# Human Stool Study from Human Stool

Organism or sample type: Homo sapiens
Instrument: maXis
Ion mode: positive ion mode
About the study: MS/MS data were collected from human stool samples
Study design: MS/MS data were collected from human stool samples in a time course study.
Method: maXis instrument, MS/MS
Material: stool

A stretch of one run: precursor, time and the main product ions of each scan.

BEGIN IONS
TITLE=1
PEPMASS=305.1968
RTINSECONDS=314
106.088 4
108.085 10
120.086 13
121.092 7
124.081 11
126.096 6
131.054 6
131.091 6
134.100 5
135.088 6
136.078 5
136.115 6
138.096 13
150.097 5
158.107 5
162.094 5
166.092 10
177.142 6
180.108 100
181.111 17
183.097 5
204.070 4
206.085 8
214.195 5
217.095 5
221.092 8
229.116 5
230.077 4
232.140 4
243.103 5
245.178 8
259.149 4
263.092 17
285.129 5
289.124 5
303.219 5
END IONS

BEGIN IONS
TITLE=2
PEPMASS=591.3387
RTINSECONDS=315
107.050 6
120.087 5
126.095 7
166.091 7
168.106 8
180.108 34
185.175 6
213.143 5
225.147 6
271.156 13
272.161 39
273.165 13
297.171 39
298.177 100
298.230 6
299.182 33
301.164 5
303.181 8
316.133 22
317.133 6
343.179 44
344.183 22
345.189 13
421.253 7
422.257 5
423.268 8
441.216 5
448.235 5
450.166 7
466.249 85
467.254 35
468.179 5
468.259 5
470.279 7
589.331 6
591.339 85
END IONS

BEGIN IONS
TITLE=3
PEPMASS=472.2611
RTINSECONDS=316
108.048 1
124.081 5
138.096 2
166.091 2
168.071 7
180.108 100
181.111 11
182.113 1
303.181 20
304.185 4
345.191 3
347.173 23
348.176 4
470.287 1
472.266 1
END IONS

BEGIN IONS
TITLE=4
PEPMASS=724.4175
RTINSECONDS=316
120.083 4
155.076 4
156.081 4
166.092 5
175.090 3
180.108 16
181.051 4
181.058 3
194.127 4
229.125 4
260.139 4
275.181 3
287.152 3
293.196 5
295.153 5
303.180 5
307.135 4
313.158 3
328.180 3
345.197 5
347.175 4
385.222 5
430.351 3
473.229 5
474.242 33
475.244 6
476.234 4
492.151 3
510.225 4
599.327 64
600.331 23
601.331 9
708.354 3
721.363 3
722.404 4
724.418 100
END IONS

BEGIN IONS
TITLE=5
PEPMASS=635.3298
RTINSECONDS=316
116.074 1
180.107 4
305.200 1
343.141 32
344.143 5
344.183 8
345.150 2
345.183 2
359.133 1
360.137 1
450.219 3
469.271 1
470.272 1
492.229 3
510.243 100
511.246 31
512.247 10
513.248 2
635.331 38
END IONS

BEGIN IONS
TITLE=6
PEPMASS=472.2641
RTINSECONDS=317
120.086 1
124.080 5
138.097 2
166.093 1
168.072 8
168.106 1
179.101 1
180.109 100
181.112 12
303.183 17
304.186 3
345.196 2
347.174 14
348.176 3
END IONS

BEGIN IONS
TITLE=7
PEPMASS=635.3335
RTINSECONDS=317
126.095 2
150.062 1
155.074 1
168.106 2
180.109 6
242.094 1
270.133 1
271.154 1
272.160 1
301.166 2
303.188 1
325.131 2
334.141 1
343.142 33
344.149 6
344.186 14
345.186 2
347.175 2
359.141 2
383.193 1
450.217 3
451.224 1
452.226 1
464.233 1
465.239 2
469.276 3
492.232 2
493.241 1
508.310 2
509.246 2
510.244 100
511.246 33
512.251 8
513.249 3
633.322 1
635.333 36
END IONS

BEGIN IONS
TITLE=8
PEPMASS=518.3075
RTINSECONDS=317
126.096 3
162.097 2
166.092 27
167.097 3
168.106 3
180.108 14
182.126 3
196.104 6
210.120 6
218.090 2
228.128 2
230.126 2
258.123 4
271.152 3
275.150 3
276.133 4
301.163 4
302.174 4
303.182 13
304.182 3
315.182 9
316.188 2
357.196 12
358.196 4
373.192 2
374.194 5
375.207 73
376.209 17
398.357 7
440.272 3
482.286 3
483.292 2
500.295 100
501.298 29
502.303 5
518.307 5
END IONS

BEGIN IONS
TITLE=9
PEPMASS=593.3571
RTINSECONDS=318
166.092 1
180.108 1
271.154 2
285.170 2
301.167 1
325.168 1
343.179 63
344.187 100
345.192 28
346.195 4
466.253 2
467.256 2
468.269 29
469.274 21
470.281 11
471.285 2
591.340 4
593.358 51
END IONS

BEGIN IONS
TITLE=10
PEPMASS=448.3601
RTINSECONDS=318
100.080 6
120.085 4
123.054 3
128.075 13
133.069 3
133.104 3
142.091 4
147.082 3
149.142 5
150.100 4
153.055 4
160.100 5
161.137 4
177.173 3
180.108 12
191.079 4
211.109 5
243.123 3
255.219 4
262.119 5
273.233 3
274.236 4
293.202 4
315.244 4
325.175 4
332.141 3
368.295 11
383.308 3
386.309 4
416.217 3
428.328 7
430.348 100
431.352 36
432.354 5
446.327 4
448.358 5
END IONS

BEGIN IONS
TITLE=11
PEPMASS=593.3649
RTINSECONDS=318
126.097 1
166.093 1
180.110 1
271.157 3
285.173 4
299.188 1
301.168 2
325.169 3
326.174 1
343.183 80
344.192 100
344.798 2
345.195 51
346.197 6
396.245 1
451.261 1
466.255 1
468.272 33
469.279 30
470.287 35
471.290 8
591.347 2
593.364 43
END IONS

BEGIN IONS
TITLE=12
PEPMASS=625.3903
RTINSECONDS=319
180.110 3
285.173 1
289.168 4
299.152 1
301.168 12
302.172 3
303.181 2
329.165 7
330.169 1
343.181 16
344.189 40
345.193 9
346.196 1
373.194 3
374.196 1
408.244 1
450.259 2
466.255 7
467.260 4
468.272 100
469.275 31
470.279 5
499.291 2
500.297 2
591.344 2
593.362 57
594.364 23
595.366 6
625.387 2
END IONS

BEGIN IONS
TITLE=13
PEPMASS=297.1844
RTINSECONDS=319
108.086 6
110.066 19
120.087 5
122.102 5
124.082 23
125.089 9
126.096 25
134.102 12
136.082 22
148.083 5
152.077 13
162.099 6
164.079 22
166.094 28
178.093 9
179.104 7
180.110 17
197.118 6
198.122 11
210.125 7
211.131 56
212.139 26
213.147 18
224.139 9
225.148 29
226.154 18
239.162 5
265.148 6
269.141 21
270.147 18
271.155 24
272.162 15
283.158 19
284.164 6
285.172 100
286.175 21
END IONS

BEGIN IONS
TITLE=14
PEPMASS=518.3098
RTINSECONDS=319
126.097 10
135.084 9
138.097 10
149.101 11
153.110 8
160.081 9
166.095 25
168.105 10
180.110 53
181.112 13
187.157 10
188.110 13
196.109 10
198.108 9
208.103 10
210.125 14
211.125 14
213.140 9
216.088 14
228.048 9
271.156 55
272.164 100
303.182 27
334.216 12
355.218 11
357.194 24
357.258 9
375.157 8
375.208 65
376.212 22
396.246 25
397.253 16
500.298 99
501.303 37
502.307 12
516.221 10
END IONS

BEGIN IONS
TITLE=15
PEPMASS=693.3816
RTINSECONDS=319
120.085 9
126.095 8
130.070 8
156.086 10
180.110 46
181.115 8
201.094 9
203.113 9
220.157 9
253.136 9
259.186 9
261.176 11
279.183 11
289.129 9
292.192 10
295.163 9
299.118 10
299.153 9
305.199 10
313.164 9
315.110 8
345.157 9
387.189 11
389.189 100
390.199 23
416.169 8
431.198 31
432.205 13
444.274 9
468.287 9
498.242 8
548.300 9
552.212 8
566.298 9
690.316 9
693.381 17
END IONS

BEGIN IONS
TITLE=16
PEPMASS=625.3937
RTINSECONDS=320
120.088 1
126.098 1
180.111 9
231.125 2
273.173 1
285.174 2
289.170 4
301.171 14
302.173 3
303.186 2
329.168 9
330.174 2
343.182 17
344.191 47
345.194 11
346.195 2
373.193 2
408.247 1
438.226 1
450.260 2
451.256 2
466.258 5
467.264 3
468.275 100
469.278 34
470.282 5
471.293 2
499.293 1
500.299 2
591.349 2
593.367 61
594.368 25
595.371 7
596.372 2
625.388 3
END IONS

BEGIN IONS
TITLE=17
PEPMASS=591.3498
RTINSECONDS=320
126.098 4
166.095 8
178.095 1
180.112 4
271.159 2
285.175 4
303.187 4
325.173 1
327.187 2
343.185 49
344.194 81
345.201 76
345.809 1
346.200 2
468.275 13
469.283 15
470.295 100
471.004 2
471.295 3
591.350 1
END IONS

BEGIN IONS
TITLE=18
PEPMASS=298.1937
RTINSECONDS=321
120.088 7
122.101 7
124.082 19
125.089 7
126.098 36
132.088 10
134.104 9
136.082 11
148.083 9
150.099 8
152.078 25
160.084 15
162.099 6
164.079 12
166.095 66
167.099 7
178.097 26
180.112 24
198.124 15
199.130 7
211.134 29
212.141 31
213.149 33
214.155 7
225.150 34
226.155 14
227.165 12
267.164 8
269.141 12
270.151 12
271.159 29
272.166 31
273.172 8
283.159 8
285.175 100
286.178 25
END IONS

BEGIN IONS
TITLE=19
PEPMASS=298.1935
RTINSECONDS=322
106.074 6
108.087 12
120.086 9
122.103 14
124.082 24
126.097 49
132.088 14
134.068 10
134.103 19
138.099 8
148.082 18
150.098 10
152.079 26
160.084 13
166.095 87
167.098 13
178.095 34
180.111 40
197.119 6
198.124 21
211.133 46
212.141 44
213.148 44
214.152 11
225.149 40
226.157 25
227.165 15
257.141 7
267.162 8
269.140 12
270.150 18
271.157 29
272.165 29
283.159 7
285.174 100
286.180 26
END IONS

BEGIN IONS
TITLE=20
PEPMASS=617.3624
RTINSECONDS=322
120.089 9
134.102 9
148.080 24
156.081 9
166.097 19
180.109 21
190.093 20
200.077 9
202.096 51
238.117 10
245.116 8
297.105 8
313.163 11
315.184 30
316.187 10
317.136 8
323.179 13
327.184 23
328.186 11
345.197 12
367.181 20
368.184 8
401.160 9
423.192 8
448.276 9
470.290 14
490.270 9
492.271 63
493.277 30
494.283 8
508.236 9
573.373 11
595.378 27
596.384 12
615.363 22
617.360 100
END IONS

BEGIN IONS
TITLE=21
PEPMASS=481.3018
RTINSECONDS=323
119.091 28
133.107 31
145.108 31
157.108 45
159.124 38
161.140 29
171.124 42
173.140 40
187.157 54
197.143 40
199.121 29
213.136 32
223.158 27
227.153 42
233.164 44
239.153 29
241.169 35
243.148 42
245.165 40
257.166 27
259.180 27
273.196 33
297.234 31
303.172 30
309.200 63
315.246 100
323.216 43
325.229 30
327.212 44
339.249 45
345.220 39
351.211 43
357.260 33
369.222 42
375.272 50
385.253 49
END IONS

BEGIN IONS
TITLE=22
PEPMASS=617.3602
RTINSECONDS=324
120.081 12
126.098 13
148.080 26
156.081 12
168.108 22
180.110 100
190.093 32
194.117 13
202.094 46
203.098 15
254.130 14
256.136 14
270.123 12
272.138 12
281.173 13
288.134 16
303.188 20
313.162 16
315.179 22
325.177 17
327.180 30
345.185 17
367.181 39
373.199 17
410.188 12
413.164 12
448.282 14
490.275 25
491.271 15
492.269 64
493.226 12
493.275 60
494.266 12
615.300 14
615.366 26
617.359 47
END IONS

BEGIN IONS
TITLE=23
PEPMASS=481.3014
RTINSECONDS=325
137.102 35
145.107 60
157.108 51
159.123 54
161.140 44
171.124 54
173.139 71
187.156 93
197.141 45
213.137 37
225.136 37
227.153 51
233.163 73
237.173 42
239.154 38
241.168 36
243.148 61
245.164 39
267.185 38
273.197 44
281.202 41
297.233 35
303.173 35
309.198 58
315.245 100
323.214 53
325.230 41
327.210 60
339.245 61
345.221 43
351.210 34
357.258 43
367.245 44
369.223 44
375.268 64
385.255 56
END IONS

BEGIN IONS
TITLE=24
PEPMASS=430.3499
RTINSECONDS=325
101.066 13
107.088 13
123.051 13
125.101 11
127.061 11
128.076 15
137.028 20
141.068 11
147.125 11
154.133 11
161.137 12
164.076 18
168.107 34
171.123 13
180.109 30
189.121 19
198.064 13
201.108 10
206.125 11
224.119 12
225.097 17
242.039 11
242.159 10
244.143 18
263.140 10
277.130 11
278.102 11
284.144 11
302.158 10
305.159 10
326.154 11
333.172 11
373.182 11
414.281 13
428.279 11
430.350 100
END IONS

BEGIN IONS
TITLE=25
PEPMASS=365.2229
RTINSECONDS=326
117.079 2
126.097 5
131.090 3
134.102 8
136.116 4
138.096 3
150.097 3
162.097 19
163.099 3
166.056 2
167.099 3
168.114 3
177.096 3
180.064 3
180.110 100
181.113 9
185.116 3
187.100 2
189.134 3
194.121 3
213.099 3
221.132 3
222.121 12
223.121 4
238.124 3
240.135 45
241.138 7
245.119 3
245.174 3
284.193 3
287.189 3
305.200 13
306.197 5
329.198 3
348.238 3
363.264 3
END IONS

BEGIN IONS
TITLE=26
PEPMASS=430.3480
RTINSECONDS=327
90.918 27
110.068 25
119.089 36
126.094 33
136.082 27
137.030 25
137.069 24
139.078 35
149.065 22
150.098 34
157.107 45
164.081 35
168.108 100
171.105 30
180.109 35
181.110 24
185.075 26
189.129 23
193.131 23
211.150 33
225.168 23
227.128 22
249.105 35
259.102 24
268.135 33
289.177 23
297.205 24
303.158 30
303.172 25
328.200 22
389.203 35
414.284 33
414.346 25
418.210 23
428.282 25
430.351 47
END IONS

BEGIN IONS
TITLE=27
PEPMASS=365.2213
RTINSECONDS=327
112.075 9
120.088 12
124.079 9
126.100 20
134.103 10
136.119 11
138.096 11
148.081 11
156.079 11
159.075 10
162.097 35
166.055 12
167.100 12
177.110 14
180.109 100
181.109 13
196.140 10
201.134 10
203.126 10
204.139 10
208.136 14
219.124 10
220.111 15
222.121 34
233.123 10
237.135 9
240.133 61
249.138 13
285.137 10
297.130 10
305.200 9
319.215 14
345.127 10
347.212 13
350.235 10
365.216 11
END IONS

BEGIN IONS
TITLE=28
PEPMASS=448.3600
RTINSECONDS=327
100.080 5
107.090 7
110.075 7
122.100 5
128.076 16
136.069 6
137.065 6
156.107 6
161.139 8
168.109 7
180.107 23
216.095 5
219.064 5
219.093 5
251.190 6
255.222 9
271.216 10
273.232 7
285.151 6
294.221 5
299.068 5
324.159 12
325.165 12
326.164 6
329.196 5
343.174 5
401.159 6
404.306 6
428.332 13
430.349 100
430.410 6
431.350 39
432.352 9
446.245 6
446.342 5
448.360 5
END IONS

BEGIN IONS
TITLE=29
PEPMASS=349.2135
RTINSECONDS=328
107.090 19
121.106 22
131.091 12
135.086 32
137.063 13
147.088 17
149.105 13
155.091 19
159.123 21
164.112 19
165.100 12
166.092 21
171.083 15
171.119 14
173.139 12
175.117 12
181.102 12
183.120 16
189.096 12
197.137 23
207.111 16
211.155 27
213.168 12
215.187 16
224.134 12
227.185 19
229.201 35
239.187 46
247.140 14
257.198 78
258.203 12
269.131 11
273.195 16
285.195 100
303.206 55
304.210 16
END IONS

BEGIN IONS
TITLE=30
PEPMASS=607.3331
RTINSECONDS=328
124.078 9
134.102 32
150.094 9
168.103 14
180.107 54
252.096 13
257.173 100
258.175 26
260.135 11
275.179 11
297.155 10
299.151 9
301.165 22
303.138 10
303.183 16
315.143 9
315.181 19
317.155 20
343.179 14
344.183 11
345.186 9
359.171 11
422.260 18
423.267 10
445.187 9
464.234 12
466.248 15
468.265 12
482.249 13
587.301 12
589.323 11
591.338 23
592.337 10
593.352 15
605.321 10
607.337 15
END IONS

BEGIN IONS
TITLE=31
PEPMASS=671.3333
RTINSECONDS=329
126.096 6
137.075 6
166.093 5
168.109 5
180.109 12
193.140 6
199.129 5
210.167 12
222.166 5
234.170 5
250.163 100
251.167 15
252.129 4
256.152 4
268.169 5
303.182 5
305.200 4
310.204 15
311.210 8
312.219 11
338.197 10
339.203 5
344.183 5
347.150 6
356.209 6
369.241 15
370.243 5
413.235 5
457.274 4
475.288 13
476.288 4
500.253 4
501.261 5
565.285 12
566.288 4
671.332 33
END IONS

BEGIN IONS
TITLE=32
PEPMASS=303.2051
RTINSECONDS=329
105.072 27
107.088 17
117.074 71
118.075 16
119.090 18
120.083 28
128.066 26
129.074 48
131.089 39
133.106 18
143.091 70
147.121 20
155.089 27
157.106 34
159.122 58
160.128 22
161.136 22
169.104 19
171.120 25
175.114 22
180.108 100
183.121 47
185.135 27
187.151 17
197.138 32
199.154 88
200.157 20
209.141 19
211.152 23
227.153 26
229.200 17
239.187 62
240.191 21
245.165 29
257.197 60
285.193 38
END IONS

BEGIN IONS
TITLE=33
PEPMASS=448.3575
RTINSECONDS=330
110.075 7
119.088 3
128.073 8
132.086 3
135.121 3
147.119 4
156.081 3
156.108 4
157.108 5
158.123 3
159.121 3
160.101 4
161.103 3
161.137 21
162.141 5
180.106 11
187.154 4
231.183 3
255.218 13
256.221 4
260.192 3
263.149 3
273.230 26
274.234 5
324.157 8
325.158 4
383.307 7
404.306 4
405.303 3
406.317 3
428.331 29
429.333 10
430.345 100
431.349 25
432.353 8
448.357 16
END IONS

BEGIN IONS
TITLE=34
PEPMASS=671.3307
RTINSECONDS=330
136.078 16
143.073 13
150.099 14
155.078 15
156.083 15
159.100 15
168.109 21
180.108 51
189.130 15
208.159 12
210.167 15
250.164 100
251.165 18
289.164 12
296.150 11
301.157 16
304.185 15
305.187 23
310.201 22
311.204 16
338.195 27
343.171 24
344.183 11
347.156 14
356.207 14
415.274 12
445.182 13
463.221 12
475.287 13
476.292 17
482.204 11
501.268 12
544.259 11
565.294 15
669.409 14
671.329 41
END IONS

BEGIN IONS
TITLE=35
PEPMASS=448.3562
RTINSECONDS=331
100.078 8
108.085 6
110.075 9
128.076 15
131.086 6
136.067 8
142.092 10
147.121 11
150.099 6
156.078 7
156.107 10
160.103 10
161.137 15
162.140 9
168.106 8
180.107 13
203.124 6
234.155 6
255.218 10
269.201 5
271.213 7
273.230 22
274.233 10
275.180 5
285.133 6
324.157 6
331.152 6
332.147 5
383.305 5
404.300 10
412.333 7
428.331 73
429.331 31
430.345 100
431.351 32
446.193 6
END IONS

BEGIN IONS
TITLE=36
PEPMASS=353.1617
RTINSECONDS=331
103.059 7
107.054 6
109.108 6
115.062 7
117.074 6
118.070 15
121.068 35
130.070 7
132.084 15
133.102 6
137.065 6
137.100 6
142.067 9
144.085 18
146.065 55
147.069 9
149.066 7
157.107 8
159.096 85
160.097 13
161.092 6
165.076 6
165.103 9
173.144 6
180.107 6
188.076 100
189.083 7
190.081 7
199.117 6
205.104 13
226.144 6
241.204 6
252.116 7
269.200 7
283.149 7
287.198 6
END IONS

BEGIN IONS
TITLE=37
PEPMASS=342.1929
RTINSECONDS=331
98.060 7
100.079 52
101.082 7
108.086 8
114.059 10
126.060 9
128.075 16
129.074 27
136.081 26
137.084 9
138.095 8
140.080 7
144.085 7
147.085 7
152.076 15
154.091 40
156.087 84
161.069 7
164.076 71
165.079 13
170.088 12
174.100 12
180.105 21
181.101 30
182.086 41
199.114 100
200.118 16
203.087 7
213.059 8
225.134 7
244.141 10
279.083 10
280.166 7
286.141 7
297.125 10
342.190 7
END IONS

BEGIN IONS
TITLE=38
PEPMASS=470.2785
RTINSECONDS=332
108.084 11
120.086 6
124.083 9
145.106 7
147.121 7
149.147 6
150.098 16
151.045 7
153.059 6
159.091 7
159.122 7
162.092 8
166.091 18
168.072 9
168.107 39
169.109 7
180.107 100
181.055 6
181.110 17
194.122 8
201.164 11
208.106 8
251.093 7
291.180 6
293.193 10
299.141 6
303.181 14
344.187 8
345.161 10
345.192 13
346.192 11
347.176 13
348.173 8
384.139 7
468.268 10
470.278 6
END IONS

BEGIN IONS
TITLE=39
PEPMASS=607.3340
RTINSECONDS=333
126.093 8
166.091 17
180.107 100
196.110 10
198.070 9
200.117 10
257.172 14
291.172 8
293.200 9
295.152 9
301.163 22
302.170 8
303.180 44
315.144 19
315.183 15
343.181 9
343.186 8
344.190 9
358.188 58
359.189 25
360.196 9
420.240 11
425.207 8
464.229 20
465.241 12
466.251 25
467.248 11
468.264 9
470.274 10
480.215 9
481.262 13
482.254 18
483.252 11
483.283 12
484.263 9
593.346 14
END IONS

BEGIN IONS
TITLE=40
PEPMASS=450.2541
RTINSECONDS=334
119.094 2
122.101 2
126.095 5
128.075 7
129.077 1
150.098 2
160.081 2
161.138 2
164.075 2
168.106 1
178.090 2
180.107 4
215.150 1
235.128 1
250.117 4
251.125 3
252.130 2
265.142 4
266.145 2
273.229 2
293.135 2
307.153 2
309.133 2
310.141 6
324.156 2
325.165 100
326.168 25
327.169 4
328.161 1
403.215 2
412.331 2
429.325 1
430.346 40
431.349 14
432.352 4
450.254 7
END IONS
